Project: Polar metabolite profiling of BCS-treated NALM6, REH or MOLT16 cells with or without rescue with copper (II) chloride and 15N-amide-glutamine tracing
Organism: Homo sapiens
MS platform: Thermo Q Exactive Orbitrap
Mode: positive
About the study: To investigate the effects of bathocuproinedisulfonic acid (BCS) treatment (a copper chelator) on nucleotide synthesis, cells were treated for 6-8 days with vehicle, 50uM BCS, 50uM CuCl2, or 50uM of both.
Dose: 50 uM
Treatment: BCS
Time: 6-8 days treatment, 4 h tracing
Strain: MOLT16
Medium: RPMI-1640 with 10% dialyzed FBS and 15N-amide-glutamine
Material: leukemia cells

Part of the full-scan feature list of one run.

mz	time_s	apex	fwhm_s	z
177.066	149	2.7e6	9	-
240.063	149	1.5e6	7	-
112.087	150	5.8e6	6	-
101.071	150	5.4e6	6	-
140.082	150	4.8e6	6	-
137.082	150	3.9e6	6	-
73.076	150	3.5e6	6	-
151.098	150	3.2e6	7	-
122.072	150	3.1e6	7	-
97.076	150	2.7e6	6	-
154.098	150	2.5e6	6	-
179.093	150	2.5e6	6	-
136.087	150	2.3e6	6	-
110.071	150	2.3e6	6	-
87.092	150	2.1e6	6	-
155.093	150	1.8e6	6	-
126.066	150	1.7e6	6	-
193.109	150	1.7e6	6	-
156.077	150	1.6e6	6	-
149.082	150	1.6e6	6	-
167.093	150	1.6e6	6	-
169.109	150	1.6e6	6	-
170.093	150	1.6e6	6	-
152.082	150	1.6e6	6	-
123.067	150	1.5e6	6	-
181.109	150	1.5e6	6	-
194.104	150	1.5e6	6	-
138.066	150	1.4e6	6	-
165.114	150	1.4e6	7	-
141.077	150	1.3e6	7	-
175.098	150	1.3e6	7	-
165.077	150	1.3e6	6	-
102.066	150	1.2e6	10	-
208.120	150	1.2e6	6	-
130.098	150	1.2e6	6	-
168.113	150	1.2e6	9	-
220.119	150	1.2e6	6	-
115.087	150	1.1e6	6	-
139.098	150	1.1e6	6	-
142.098	150	1.1e6	6	-
153.077	150	1.1e6	6	-
128.082	150	1.1e6	7	-
121.076	153	2.7e6	37	1
136.063	154	1.2e6	22	-
167.082	156	5.9e7	15	1
169.097	156	8.6e6	34	1
355.112	156	3.8e6	34	1
123.079	157	1.3e6	9	-
98.071	159	1.1e7	28	-
81.045	159	1.7e6	28	-
294.053	162	1.3e6	22	1
279.097	163	1.8e6	32	1
170.045	163	1.6e6	34	-
366.074	165	3.7e6	25	1
351.081	165	3.5e6	27	1
124.063	165	2.5e6	25	1
251.102	165	1.6e6	31	1
197.093	165	1.4e6	54	-
323.086	166	6.5e6	28	1
212.056	171	1.2e6	24	-
166.098	175	1.9e7	7	-
183.077	175	9.5e6	9	1
201.088	175	4.0e6	9	1
137.071	175	3.7e6	44	1
227.066	175	2.0e6	21	-
521.084	175	1.9e6	32	-
102.055	177	8.9e6	12	1
155.082	177	7.2e6	16	1
256.092	177	4.1e6	19	1
85.076	178	1.2e7	7	-
111.092	178	1.2e6	56	-
123.056	179	2.5e6	13	-
554.106	181	2.3e6	34	-
200.056	181	1.3e6	18	-
166.098	182	2.4e7	22	1
190.098	182	1.8e6	35	1
137.082	185	3.4e6	9	-
136.087	185	2.2e6	41	-
163.098	185	2.1e6	24	-
154.098	185	2.1e6	6	-
73.076	185	2.0e6	6	-
97.076	185	1.8e6	6	-
155.093	185	1.6e6	6	-
126.066	185	1.6e6	6	-
152.082	185	1.5e6	6	-
169.109	185	1.4e6	6	-
170.093	185	1.3e6	7	-
175.098	185	1.3e6	6	-
156.077	185	1.3e6	7	-
167.093	185	1.3e6	9	-
123.067	185	1.2e6	6	-
193.109	185	1.2e6	6	-
181.109	185	1.2e6	6	-
208.120	185	1.1e6	6	-
194.104	185	1.1e6	6	-
102.066	185	1.1e6	6	-
340.112	187	1.5e6	57	1
192.087	188	2.1e6	16	-
313.102	190	3.6e6	19	1
166.098	203	2.1e7	16	-
185.092	204	3.7e7	25	1
290.086	204	9.3e6	19	1
373.123	204	1.4e6	29	1
306.081	204	1.1e6	22	-
477.950	206	4.5e6	61	-
170.081	210	1.9e6	17	-
113.071	212	2.2e7	17	-
878.873	213	1.8e6	17	1
95.061	216	3.3e6	19	-
466.907	216	2.0e6	26	1
279.058	216	1.5e6	16	1
114.074	216	1.2e6	17	-
873.917	218	2.0e6	25	1
450.933	220	6.1e6	22	1
127.087	220	1.4e6	30	-
168.066	220	1.1e6	22	-
343.112	226	8.6e6	42	1
213.087	226	3.8e6	67	1
445.977	228	7.6e7	71	-
447.972	228	9.8e6	67	1
230.066	232	2.2e6	22	1
172.061	235	2.8e6	25	1
215.103	235	2.4e6	74	1
410.939	235	1.4e6	70	1
446.980	236	1.3e7	67	-
180.087	236	9.6e6	39	1
257.076	249	7.4e7	59	1
284.069	249	4.2e6	48	-
130.050	249	1.7e6	20	-
136.062	252	4.2e6	20	1
143.082	254	7.2e6	22	1
481.048	257	2.1e6	25	1
98.071	260	3.9e6	6	-
125.071	260	1.5e6	54	1
85.076	261	3.6e6	10	-
445.108	262	1.8e6	116	1
101.071	264	2.1e6	12	-
73.076	264	1.4e6	6	-
117.085	267	2.3e6	20	-
85.076	271	4.3e6	7	-
97.076	271	1.4e6	6	-
154.098	271	1.1e6	6	-
179.093	271	1.1e6	6	-
289.055	274	9.8e6	23	1
148.061	278	7.2e6	12	-
140.082	281	1.6e6	6	-
148.061	284	8.2e6	6	-
73.076	286	1.2e6	7	-
337.030	287	2.6e6	12	1
137.082	287	2.0e6	12	-
140.082	287	1.7e6	6	-
136.087	287	1.6e6	6	-
168.012	287	1.6e6	19	-
309.064	287	1.3e6	10	-
319.019	287	1.2e6	12	1
367.004	287	1.1e6	7	-
175.110	291	1.3e6	23	-
176.114	293	1.7e7	23	-
166.087	293	1.3e7	23	1
129.105	293	1.1e7	14	-
120.081	293	6.6e6	19	1
148.061	294	9.9e6	33	1
220.118	294	2.5e6	80	-
544.034	294	1.4e6	72	1
89.997	294	1.2e6	35	-
201.087	294	1.2e6	42	-
481.048	296	2.1e6	22	-
98.071	297	6.0e6	14	-
186.076	300	1.6e6	29	1
85.076	304	8.5e6	7	-
125.090	306	2.6e6	6	-
241.028	306	1.1e6	70	-
120.081	307	2.6e6	10	-
157.061	307	2.6e6	61	1
202.072	309	1.2e6	28	-
173.092	315	9.8e6	22	1
414.005	320	1.5e8	68	1
809.975	320	3.0e7	62	1
417.003	320	1.9e6	70	-
111.055	320	1.4e6	22	-
129.066	320	1.3e6	22	1
378.967	329	2.4e6	68	1
416.000	331	1.2e7	67	-
255.043	331	7.8e6	13	1
192.087	331	5.4e6	35	1
85.076	341	5.5e6	10	-
415.097	344	1.8e7	12	1
301.048	345	5.2e6	22	1
431.092	345	2.6e6	14	1
438.059	345	2.4e6	10	1
86.097	346	7.7e6	9	-
148.061	346	4.7e6	19	-
481.048	346	2.0e6	12	1
285.072	346	1.3e6	39	1
124.087	349	4.7e7	23	1
132.102	351	3.6e7	22	1
263.075	351	1.8e6	30	1
139.119	352	1.5e7	23	-
86.097	352	9.2e6	16	1
92.110	354	3.3e6	22	-
364.988	355	1.6e6	91	-
231.097	362	1.9e6	57	1
253.081	362	1.6e6	25	-
120.066	364	7.4e6	15	-
156.072	364	5.4e6	7	-
150.059	364	3.9e6	7	-
284.069	365	9.2e6	33	-
85.076	365	9.1e6	7	1
126.103	365	2.2e6	31	1
151.098	365	1.4e6	39	1
137.082	365	1.4e6	38	-
153.114	365	1.4e6	35	-
128.118	365	1.4e6	29	-
122.072	365	1.1e6	39	1
103.087	365	1.1e6	41	-
188.071	373	3.4e6	23	1
150.059	375	1.0e7	23	1
203.103	375	6.4e6	26	1
138.049	375	5.1e6	23	-
133.032	375	3.9e6	23	1
156.072	377	1.5e7	17	-
120.066	381	1.4e7	29	-
98.071	381	9.4e6	30	1
90.055	381	1.6e6	35	-
81.045	381	1.3e6	10	-
102.055	383	1.7e7	29	1
141.066	384	2.5e6	7	-
222.097	387	1.9e6	72	-
141.066	391	3.5e6	9	1
159.077	391	3.0e6	20	1
214.071	391	2.0e6	31	1
232.081	393	2.4e6	36	-
418.960	394	3.8e6	68	1
815.934	394	1.2e6	161	-
120.066	397	1.1e7	9	-
814.931	399	3.4e6	173	-
120.066	412	8.3e6	10	-
126.103	419	2.5e6	6	-
128.118	419	1.7e6	6	-
158.154	422	2.0e6	21	1
118.086	425	4.1e6	29	1
120.066	427	2.8e7	35	1
124.100	427	2.5e6	26	-
165.051	430	1.5e6	34	1
116.071	435	6.1e7	19	1
287.086	435	6.4e6	16	1
245.076	435	2.7e6	13	1
358.123	435	2.2e6	12	1
273.071	435	1.8e6	13	-
127.050	435	1.6e6	12	-
297.068	435	1.3e6	12	1
257.076	437	1.9e7	12	1
122.085	437	1.7e7	18	-
157.061	437	9.6e6	12	1
139.050	437	4.2e6	12	1
276.070	437	3.4e6	12	1
167.082	437	2.6e6	15	1
124.063	437	1.6e6	10	-
70.065	437	1.5e6	18	-
305.097	437	1.2e6	13	1
387.102	440	5.2e6	12	1
192.051	440	3.0e6	12	1
303.081	440	2.9e6	12	1
433.108	440	1.6e6	13	1
217.082	440	1.3e6	13	-
344.107	440	1.1e6	13	1
275.087	441	1.7e7	19	1
173.056	441	1.3e6	66	-
229.082	441	1.3e6	13	-
306.081	441	1.3e6	12	1
378.138	447	2.6e6	16	1
220.082	449	1.7e6	25	-
145.100	450	3.3e6	7	-
382.133	450	2.1e6	29	1
322.076	450	1.8e6	62	1
263.075	452	3.8e7	20	1
182.081	452	1.3e7	15	1
245.065	452	1.2e7	20	1
136.076	452	4.1e6	15	-
174.085	452	3.4e6	15	-
165.055	452	3.3e6	15	1
115.039	452	1.7e6	20	-
454.177	452	1.5e6	13	1
444.149	452	1.3e6	15	1
304.065	452	1.1e6	43	-
256.092	453	1.5e7	19	1
192.109	453	1.5e7	15	-
191.103	453	3.4e6	7	-
247.092	453	2.7e6	20	-
212.103	453	1.6e6	18	1
130.068	453	1.4e6	15	-
187.072	453	1.4e6	16	-
220.095	453	1.4e6	16	-
123.044	453	1.3e6	13	-
154.098	453	1.3e6	6	-
221.113	453	1.1e6	35	-
189.087	459	5.8e6	16	1
285.057	459	2.6e6	23	-
171.077	459	1.8e6	19	1
162.113	466	5.7e6	16	1
122.081	468	1.1e6	13	-
208.045	469	2.9e6	38	1
250.092	471	4.3e6	78	1
278.086	471	2.1e6	21	1
274.103	472	7.5e6	19	1
230.027	472	3.3e6	32	1
190.035	472	1.7e6	38	1
156.029	472	1.7e6	25	-
307.065	472	1.1e6	21	1
85.076	474	1.2e7	9	-
98.071	474	1.2e7	32	-
230.113	474	1.2e6	19	1
284.069	481	3.2e6	47	1
250.105	484	6.4e6	13	1
329.060	484	6.1e6	12	1
351.042	484	2.4e6	12	1
525.147	484	1.3e6	12	1
166.054	487	7.9e6	12	1
128.118	487	3.3e6	13	-
74.097	487	1.5e6	47	-
167.045	488	7.2e6	6	1
225.048	490	1.9e6	10	-
203.067	491	5.9e7	13	1
185.056	493	2.2e7	13	1
167.045	493	1.0e7	9	1
137.035	493	8.8e6	12	1
103.087	493	7.0e6	18	1
126.103	493	5.7e6	16	1
112.087	493	4.9e6	25	1
87.092	493	4.4e6	10	-
153.114	493	3.2e6	16	1
155.045	493	2.8e6	18	1
151.098	493	2.7e6	40	-
122.072	493	1.5e6	29	1
110.071	493	1.2e6	31	-
165.114	493	1.1e6	53	-
187.072	494	1.7e6	13	1
100.063	496	4.0e6	6	-
99.079	496	3.9e6	7	-
81.045	496	3.6e6	7	-
99.075	496	2.7e6	7	1
178.071	496	2.4e6	13	-
85.040	496	2.0e6	7	-
139.074	496	1.9e6	7	-
123.079	496	1.7e6	7	-
99.055	496	1.6e6	7	-
149.082	496	1.6e6	9	-
205.068	497	1.1e6	16	-
120.066	499	7.9e6	9	-
218.066	499	2.0e6	20	1
124.082	499	1.3e6	16	-
323.011	500	2.3e6	12	-
192.051	501	7.7e7	26	1
217.082	501	3.9e6	10	1
319.004	501	2.6e6	13	1
124.087	504	2.1e8	18	1
140.082	506	4.5e6	35	-
163.098	506	3.3e6	31	-
139.074	506	1.9e6	10	-
119.082	506	1.7e6	7	-
138.103	506	1.3e6	54	-
142.098	506	1.2e6	34	-
98.071	507	5.5e7	16	1
99.079	507	3.6e6	16	-
100.063	507	3.2e6	18	-
81.045	507	2.8e6	18	-
85.040	507	1.8e6	18	-
149.082	507	1.3e6	18	-
123.079	507	1.3e6	19	-
202.035	509	5.7e6	12	1
165.087	510	1.0e7	9	1
304.065	512	1.7e6	12	1
319.076	512	1.5e6	12	-
219.098	513	4.5e6	16	1
132.066	513	2.5e6	6	-
294.081	513	2.1e6	37	1
74.097	513	1.9e6	7	-
174.040	513	1.8e6	66	1
263.086	513	1.4e6	15	1
231.097	513	1.2e6	16	-
137.082	515	2.0e6	73	1
293.097	516	2.7e6	29	1
212.095	518	4.2e6	78	-
125.076	519	5.8e6	6	-
713.063	519	1.5e6	10	-
715.060	519	1.3e6	9	-
711.066	519	1.3e6	10	-
120.066	521	1.9e7	9	1
102.055	521	4.5e6	19	-
74.060	521	1.7e6	10	-
412.116	521	1.3e6	9	1
132.066	522	5.9e7	15	1
203.067	522	2.3e7	13	1
233.077	522	6.4e6	13	1
225.048	522	1.6e6	13	1
86.060	522	1.6e6	16	-
215.067	522	1.4e6	15	1
85.076	523	1.3e7	7	-
132.077	525	5.0e6	7	1
118.086	526	2.2e6	16	-
